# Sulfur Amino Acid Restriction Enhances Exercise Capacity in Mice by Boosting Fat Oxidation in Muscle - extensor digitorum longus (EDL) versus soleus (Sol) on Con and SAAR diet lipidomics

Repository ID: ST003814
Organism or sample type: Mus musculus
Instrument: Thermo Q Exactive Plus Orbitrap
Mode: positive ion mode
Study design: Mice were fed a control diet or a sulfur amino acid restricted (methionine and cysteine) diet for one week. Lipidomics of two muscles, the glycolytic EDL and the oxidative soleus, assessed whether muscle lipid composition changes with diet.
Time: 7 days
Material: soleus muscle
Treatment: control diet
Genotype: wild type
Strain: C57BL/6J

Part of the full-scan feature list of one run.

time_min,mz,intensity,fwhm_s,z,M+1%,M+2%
9.41,423.382,4.9e6,13,1,30,4
9.48,285.221,1.2e7,13,1,21,2
9.51,304.227,8.1e6,10,1,21,2
9.51,287.200,2.8e6,10,1,22,-
9.51,674.462,2.7e6,10,1,44,11
9.53,309.182,8.5e6,8,1,22,2
9.53,256.263,3.5e6,10,1,16,-
9.55,335.198,3.0e6,8,1,23,-
9.58,313.216,1.3e7,10,1,23,3
9.62,305.247,7.3e6,20,1,22,-
9.65,353.341,2.6e6,10,1,25,-
9.69,287.236,1.0e7,21,1,22,2
9.72,456.404,3.2e6,10,1,29,-
9.72,255.210,2.8e6,18,1,19,-
9.79,259.242,4.3e6,10,1,19,-
9.86,273.221,4.2e6,17,1,20,-
9.86,320.258,3.0e6,15,1,23,-
9.93,271.205,3.2e6,11,1,18,-
9.97,325.213,4.6e6,15,1,20,-
10.00,681.650,8.5e7,10,1,47,12
10.00,704.630,6.5e6,17,1,21,3
10.00,768.754,5.4e6,7,1,51,13
10.00,739.702,4.6e6,10,1,48,11
10.00,780.754,3.8e6,8,1,53,-
10.06,746.675,1.1e7,17,1,52,12
10.06,774.707,6.0e6,17,1,49,12
10.06,326.304,3.0e6,8,1,20,-
10.09,701.618,2.5e8,12,1,49,15
10.09,723.599,4.1e7,14,1,51,13
10.09,800.722,1.5e7,17,1,55,25
10.09,788.722,1.3e7,18,1,55,16
10.09,759.670,8.7e6,17,1,47,11
10.09,683.607,3.1e6,12,1,43,9
10.09,665.596,2.7e6,12,1,49,11
10.11,783.671,2.6e6,15,1,56,14
10.16,265.252,4.8e6,14,1,21,-
10.20,393.371,2.7e6,10,1,30,-
10.20,283.262,2.6e6,13,1,21,-
10.30,395.387,1.8e7,10,1,28,3
10.30,459.265,3.6e6,10,1,26,-
10.30,412.414,3.1e6,10,1,25,-
10.34,275.236,2.7e6,22,1,21,-
10.37,365.221,1.1e7,8,1,22,2
10.37,364.214,3.8e6,10,-,-,-
10.37,465.429,2.6e6,14,1,34,6
10.58,284.294,3.9e6,10,1,19,-
10.60,425.289,2.6e6,10,1,18,4
10.63,774.514,2.6e6,10,1,48,12
10.67,729.649,5.3e6,11,1,49,13
10.84,341.304,3.3e6,10,1,21,-
10.84,359.315,3.1e6,10,1,18,-
10.86,381.297,7.1e6,8,1,24,5
10.86,310.310,3.2e6,11,1,22,-
10.86,790.559,2.9e6,17,1,44,-
10.88,474.313,8.3e6,8,1,30,5
10.88,332.292,2.8e6,8,1,22,-
10.88,496.295,2.8e6,7,1,26,-
10.91,723.600,2.4e7,8,1,47,12
10.91,401.340,3.9e6,10,1,27,-
10.93,366.097,6.3e6,7,1,18,31
10.93,271.241,2.7e6,11,1,22,-
10.95,344.115,1.4e7,8,1,19,32
11.00,838.558,4.5e6,15,1,50,14
11.14,529.344,4.9e6,10,1,36,6
11.19,354.336,6.8e6,8,1,23,2
11.26,338.341,9.8e6,10,1,23,3
11.35,360.325,2.5e7,10,1,26,3
11.37,437.434,1.2e7,10,1,31,4
11.37,454.461,5.2e6,10,1,34,5
11.37,447.430,3.0e6,8,1,30,20
11.47,436.341,5.7e6,11,1,26,3
11.47,464.373,4.1e6,13,1,29,5
11.49,391.284,8.3e7,10,1,26,3
11.49,413.265,1.2e7,11,1,25,3
11.49,490.388,8.7e6,10,1,31,4
11.49,478.388,8.5e6,11,1,32,5
11.49,803.542,6.2e6,8,1,53,14
11.49,279.158,5.4e6,10,1,17,-
11.49,798.587,3.0e6,8,1,50,14
11.58,371.315,5.9e6,8,1,22,2
11.61,379.237,6.7e6,10,1,25,3
11.68,338.186,5.6e6,10,1,23,-
11.89,338.341,8.1e7,11,1,23,3
11.89,675.675,7.6e6,8,1,48,12
11.89,439.251,4.3e6,13,1,17,9
11.89,390.278,2.8e6,11,-,-,-
11.99,642.629,2.7e6,10,1,47,10
12.03,360.323,5.4e7,8,1,25,3
12.03,331.157,2.9e6,10,1,13,13
12.05,723.600,3.5e7,10,1,50,12
12.05,413.265,7.5e6,10,1,24,3
12.05,866.590,5.2e6,14,1,48,14
12.22,637.624,4.4e6,11,1,42,9
12.31,744.697,2.8e6,11,1,46,12
12.33,657.592,2.3e7,10,1,48,10
12.33,679.574,4.4e6,8,1,42,9
12.36,366.372,1.1e7,10,1,25,3
12.38,537.878,7.8e6,25,1,17,-
12.38,597.936,5.2e6,41,1,21,5
12.45,388.356,4.1e7,10,1,29,3
12.45,475.462,7.4e6,10,1,35,-
12.45,479.481,6.6e6,11,1,36,5
12.45,496.508,5.5e6,11,1,36,5
12.45,701.560,3.5e6,13,1,42,9
12.59,704.521,7.9e6,13,1,43,10
12.62,802.537,3.6e6,13,1,51,15
12.66,934.639,3.4e6,10,1,60,21
12.66,689.558,2.6e6,11,1,41,10
12.69,683.608,5.2e6,18,1,49,-
12.73,719.569,4.2e6,10,1,46,10
12.78,766.558,6.3e6,10,1,46,11
12.78,577.518,4.8e6,10,1,41,9
12.78,800.722,3.3e6,44,-,-,-
12.78,698.454,2.8e6,10,1,45,12
12.87,928.590,2.8e6,11,1,52,19
12.90,778.537,8.1e7,11,1,49,-
12.90,904.589,5.3e6,11,1,50,14
12.90,800.518,4.6e6,11,1,45,-
12.92,730.537,2.9e7,15,1,44,11
12.94,828.552,1.0e7,14,1,53,13
12.97,754.537,9.0e6,11,1,43,11
12.97,696.474,2.6e6,10,1,49,10
12.99,712.468,1.0e7,10,1,44,11
13.01,429.372,5.4e6,10,1,29,4
13.04,836.542,1.4e7,13,1,53,15
13.11,665.654,2.9e7,11,1,47,11
13.13,703.573,1.3e8,10,1,44,11
13.13,695.442,5.9e6,10,1,42,9
13.13,725.555,4.7e6,11,1,41,10
13.15,804.552,1.5e8,12,1,52,15
13.17,786.505,2.9e6,14,1,55,13
13.20,756.552,4.6e7,19,1,47,11
13.20,826.533,8.9e6,14,1,51,7
13.22,685.623,1.3e8,12,1,49,12
13.22,707.603,1.2e7,11,1,49,12
13.22,667.611,5.4e6,12,1,52,16
13.22,702.648,5.0e6,11,1,46,12
13.22,743.676,3.9e6,15,1,48,11
13.24,772.727,7.4e6,12,1,53,13
13.24,784.727,5.6e6,11,1,53,-
13.24,730.680,3.6e6,12,1,48,14
13.24,758.711,3.1e6,12,1,56,18
13.27,531.407,1.7e7,11,1,34,5
13.29,706.536,8.4e7,10,1,44,11
13.29,728.518,5.1e6,8,1,46,-
13.31,421.284,1.3e7,8,1,27,4
13.34,878.567,1.4e7,10,1,57,18
13.36,792.552,1.9e7,10,1,51,14
13.38,780.552,4.4e7,11,1,48,-
13.38,854.567,2.1e7,8,1,58,16
13.38,762.505,1.7e7,10,1,48,12
13.38,744.552,5.3e6,10,1,44,11
13.43,852.548,1.1e7,13,1,51,-
13.45,830.568,3.4e8,11,1,53,15
13.48,705.589,7.4e6,11,1,43,-
13.50,782.567,5.5e7,13,1,46,13
13.55,390.335,2.1e7,11,1,25,3
13.57,732.553,2.0e8,13,1,45,11
13.57,550.627,4.4e6,10,1,38,7
13.59,754.534,9.4e6,11,1,45,-
13.61,818.568,1.2e7,11,1,53,14
13.61,717.589,3.3e6,11,1,46,11
13.61,880.583,3.2e6,10,1,55,16
13.64,770.568,3.7e6,10,1,49,12
13.66,812.521,2.8e6,8,1,46,13
13.66,723.600,2.6e6,14,-,-,-
13.68,788.521,9.1e7,8,1,50,14
13.68,833.586,8.1e6,8,1,29,6
13.68,632.275,4.5e6,7,1,28,3
13.68,794.568,3.5e6,11,1,48,13
13.68,810.502,3.5e6,8,1,46,-
13.71,385.345,4.1e6,6,1,25,-
13.73,856.583,9.1e6,7,1,53,16
13.73,720.552,8.8e6,8,1,43,9
13.73,740.521,5.5e6,7,1,46,11
13.73,764.521,3.2e6,8,1,53,11
13.78,828.548,1.2e7,18,1,52,-
13.80,806.569,1.1e9,14,1,51,-
13.82,809.573,2.9e7,14,1,13,2
13.87,758.568,2.7e8,14,1,47,12
13.89,782.568,2.0e8,11,1,48,-
13.89,785.577,4.4e6,7,1,16,-
13.96,983.873,2.1e7,11,1,64,20
13.96,804.551,3.4e6,8,1,45,-
13.98,746.568,8.3e6,11,1,47,12
14.01,832.583,2.3e8,11,1,54,16
14.01,854.564,4.5e6,10,1,51,-
14.05,784.583,1.4e8,17,1,48,12
14.08,808.582,2.0e8,12,1,50,14
14.10,764.521,1.8e8,11,1,49,13
14.10,731.605,4.9e7,10,1,45,11
14.10,830.566,3.4e6,12,1,52,-
14.10,713.654,3.1e6,11,1,53,14
14.10,786.502,3.1e6,11,1,46,-
14.12,740.520,1.1e7,10,1,46,11
14.12,716.521,1.0e7,11,1,45,10
14.12,641.302,4.5e6,10,1,25,5
14.17,772.526,8.2e6,10,1,54,12
14.17,454.107,5.0e6,11,1,25,64
14.19,756.550,5.4e6,11,1,44,-
14.22,734.569,2.9e8,10,1,45,12
14.22,536.164,5.1e6,10,1,38,20
14.24,790.542,1.5e8,11,1,50,14
14.24,812.517,2.8e6,11,1,47,12
14.26,535.435,1.1e7,10,1,38,6
14.26,858.598,5.3e6,10,1,53,17
14.28,790.567,1.2e8,11,1,53,-
14.28,820.582,4.0e7,10,1,53,14
14.31,766.536,1.8e7,10,1,48,12
14.31,742.537,1.1e7,11,1,45,13
14.31,772.583,9.5e6,11,1,47,14
14.31,796.582,6.6e6,10,1,49,12
14.33,766.571,1.4e7,10,1,48,11
14.33,742.573,1.2e7,11,1,48,9
14.33,840.551,2.7e6,11,1,52,28
14.35,792.586,4.1e7,19,1,43,11
14.40,760.585,6.0e8,11,1,47,13
14.42,744.591,3.1e6,12,1,51,15
14.45,782.565,1.4e7,14,1,47,-
14.47,816.588,9.5e6,11,1,53,11
14.49,778.536,1.6e7,11,1,50,13
14.49,768.588,5.0e6,14,1,43,12
14.52,519.440,5.7e6,10,1,30,7
14.54,748.527,1.6e8,10,1,49,13
14.54,818.604,7.1e6,10,1,52,15
14.54,745.621,3.0e6,10,1,41,15
14.54,580.602,2.6e6,8,1,41,7
14.56,660.307,1.2e8,7,1,30,4
14.56,418.367,5.7e7,8,1,28,4
14.56,677.333,3.8e7,7,1,31,5
14.56,701.618,3.3e7,14,1,47,11
14.56,682.288,2.1e7,7,1,28,4
14.56,685.623,1.5e7,12,1,48,14
14.56,391.283,6.9e6,8,1,25,3
14.56,681.649,6.4e6,15,1,40,9
14.56,338.341,4.8e6,10,1,27,-
14.56,720.364,4.6e6,7,1,30,7
14.56,770.507,4.0e6,10,1,43,-
14.56,537.878,3.4e6,10,1,13,-
14.56,860.614,3.1e6,8,1,57,18
14.56,665.654,2.6e6,14,1,52,10
14.58,794.604,1.1e7,7,1,52,14
14.58,700.526,5.7e6,7,1,43,9
14.61,724.526,1.7e7,7,1,47,11
14.61,718.537,9.0e6,8,1,51,9
14.61,748.582,3.6e6,6,1,44,11
14.63,856.579,1.4e7,15,1,54,16
14.68,834.601,1.1e9,12,1,52,15
14.68,718.573,4.8e6,11,1,39,-
14.70,774.542,2.3e7,12,1,46,12
14.70,838.607,4.5e6,12,1,15,-
14.75,786.600,2.4e8,12,1,49,13
14.77,810.600,2.0e8,12,1,53,15
14.77,751.545,8.2e6,10,-,-,-
14.77,720.589,4.7e6,11,1,44,12
14.79,726.542,3.3e6,10,1,44,11
14.84,860.614,9.6e6,11,1,58,-
14.84,774.600,7.4e6,11,1,47,13
14.84,752.558,4.2e6,7,1,49,12
14.89,744.588,3.5e6,11,1,51,-
14.93,792.554,4.2e8,14,1,51,14
14.93,837.616,6.0e7,12,-,-,-
14.93,610.183,5.6e6,10,1,50,30
14.93,651.534,3.5e6,12,1,43,10
14.95,746.605,1.7e7,11,1,48,11
14.95,463.331,1.5e7,10,1,33,5
14.95,607.390,4.2e6,10,1,37,8
14.98,759.637,2.1e7,10,1,53,13
15.00,744.553,2.2e7,12,1,46,12
15.02,768.553,5.4e7,11,1,48,13
15.02,669.333,1.3e7,11,1,30,4
15.05,812.614,9.9e7,10,1,50,14
15.05,785.653,6.9e6,18,-,-,-
15.05,818.568,5.5e6,11,1,53,14
15.05,814.534,3.7e6,19,1,48,-
15.07,762.600,7.0e7,10,1,48,12
15.07,537.535,5.6e6,11,1,36,7
15.07,796.619,3.0e6,10,1,50,17
15.12,848.614,4.7e7,11,1,55,15
15.12,818.604,1.1e7,10,1,52,-
15.12,582.508,4.0e6,12,1,37,9
15.12,774.316,3.5e6,10,1,32,5
15.14,702.542,1.6e7,10,1,42,6
15.14,800.614,9.7e6,11,1,50,13
15.16,824.615,5.5e6,10,1,50,14
15.19,563.466,1.6e7,10,1,39,7
15.19,786.656,3.1e6,18,1,29,-
15.19,858.596,3.0e6,10,1,49,11
15.21,820.620,7.6e6,13,1,55,-
15.23,788.616,2.6e8,11,1,49,13
15.23,862.630,1.7e7,13,1,57,16
15.25,770.569,7.6e6,10,1,49,12
15.28,728.558,1.2e7,15,1,45,11
15.28,720.553,2.8e6,10,1,42,10
15.30,806.567,2.0e7,11,1,51,13
15.32,811.667,3.1e7,11,1,53,14
15.35,776.559,8.1e7,11,1,49,-
15.37,838.630,3.9e7,10,1,54,15
15.37,794.567,3.5e7,11,1,50,13
15.37,608.524,1.0e7,13,1,40,9
15.39,773.653,9.8e6,10,1,48,12
15.39,547.471,9.5e6,8,1,39,8
15.39,936.749,5.8e6,13,1,51,-
15.39,564.498,4.7e6,8,1,38,9
15.42,752.558,1.4e7,11,1,48,13
15.42,686.626,7.2e6,42,-,-,-
15.42,983.874,4.3e6,43,1,68,25
15.44,746.569,1.3e7,11,1,47,12
15.44,799.667,8.2e6,18,1,49,14
15.46,814.631,2.5e7,13,1,50,15
15.46,684.202,7.9e6,10,1,62,39
15.51,701.618,4.5e7,39,1,47,-
15.51,566.550,1.1e7,10,1,39,8
15.51,962.765,7.0e6,14,1,65,23
15.51,548.540,5.7e6,10,1,41,8
15.51,391.283,4.9e6,42,1,25,-
15.51,627.451,3.2e6,8,1,40,10
15.51,558.509,2.8e6,10,1,35,6
15.51,665.654,2.8e6,39,1,43,11
15.53,778.571,2.1e7,19,1,46,-
15.53,685.623,1.5e7,42,-,-,-
15.53,681.649,8.1e6,39,1,46,10
15.53,338.341,4.6e6,36,1,25,-
15.53,682.540,2.9e6,8,1,48,10
15.56,796.584,8.3e6,10,1,50,13
15.56,537.878,4.4e6,33,1,17,-
15.56,788.723,4.2e6,13,1,53,15
15.56,597.936,3.1e6,33,1,19,-
15.60,634.540,1.5e7,7,1,42,9
15.60,748.621,3.4e6,11,1,47,-
15.63,802.631,6.4e6,10,1,62,16
15.63,780.586,4.5e6,11,1,51,106
15.65,584.524,6.1e6,13,1,44,8
15.67,708.510,1.6e7,19,1,54,13
15.67,745.506,1.2e7,19,-,-,-
15.67,685.433,9.9e6,18,-,-,-
15.67,752.538,8.1e6,17,-,-,-
15.67,820.583,5.4e6,11,1,58,-
15.67,767.582,5.3e6,18,-,-,-
15.70,764.572,2.2e8,18,1,54,15
15.70,848.666,3.4e6,17,1,64,-
15.72,663.454,1.4e9,15,1,46,11
15.72,680.478,2.4e8,14,1,46,11
15.72,439.202,9.6e7,10,1,29,4
15.72,327.077,8.3e7,11,1,19,2
15.72,383.139,7.6e7,11,1,22,2
15.72,723.510,2.2e7,15,1,47,11
15.72,759.521,1.7e7,22,1,52,-
15.72,251.046,8.7e6,11,1,13,-
15.72,778.588,7.7e6,13,1,51,-
15.72,662.906,3.1e6,13,1,25,14
15.74,750.557,3.4e8,18,1,52,-
15.74,495.265,1.0e8,10,1,33,6
15.74,736.542,5.5e7,18,1,49,13
15.74,551.328,4.3e7,10,1,38,7
15.74,607.390,3.4e7,11,1,40,9
15.74,780.567,3.4e7,17,1,55,-
15.74,723.599,7.8e6,13,1,48,13
15.74,722.526,3.7e6,18,1,36,-
15.74,663.997,3.2e6,11,1,43,-
15.77,787.667,1.0e8,10,1,52,14
15.77,762.557,1.9e7,21,1,52,-
15.77,746.509,5.9e6,19,-,-,-
15.77,753.540,4.8e6,17,1,20,-
15.77,686.437,4.6e6,17,1,29,-
15.77,809.649,2.8e6,10,1,49,-
15.79,773.536,6.0e6,22,1,52,-
15.79,796.562,2.7e6,19,-,-,-
15.81,721.505,1.9e7,18,1,47,-
15.83,813.683,2.1e8,11,1,53,15
15.83,800.659,7.1e6,10,1,51,13
15.86,835.664,5.6e6,13,1,52,13
15.86,790.630,4.3e6,10,1,46,11
15.88,697.364,1.6e7,14,1,32,4
15.88,658.541,1.2e7,11,1,45,8
15.90,730.573,1.8e7,10,1,47,10
15.93,565.566,5.8e6,14,1,35,8
15.95,610.540,4.2e7,11,1,41,8
15.95,615.495,3.7e6,10,1,37,9
15.95,575.503,2.9e6,13,1,37,-
15.95,634.540,2.8e6,10,1,43,-
15.97,816.646,1.2e7,13,1,52,14
15.97,758.220,6.1e6,10,1,65,45
15.97,780.588,4.9e6,10,1,50,-
16.02,684.555,6.5e6,10,1,46,11
16.02,789.684,3.4e6,8,1,50,11
16.04,784.665,3.6e6,10,1,52,13
16.07,660.556,5.5e6,8,1,45,9
16.09,636.556,4.3e7,10,1,44,10
16.09,804.589,8.2e6,10,1,53,-
16.09,810.680,6.9e6,10,1,49,13
16.09,641.511,3.4e6,10,1,46,7
16.09,816.702,2.8e6,10,1,26,-
16.11,801.684,5.5e7,11,1,52,13
16.11,649.660,2.8e6,10,1,36,10
16.14,823.665,3.0e6,13,1,47,12
16.18,814.674,2.9e6,8,1,50,16
16.25,686.654,7.1e6,13,1,47,11
16.25,669.628,6.2e6,13,1,48,12
16.28,586.540,2.0e7,10,1,39,7
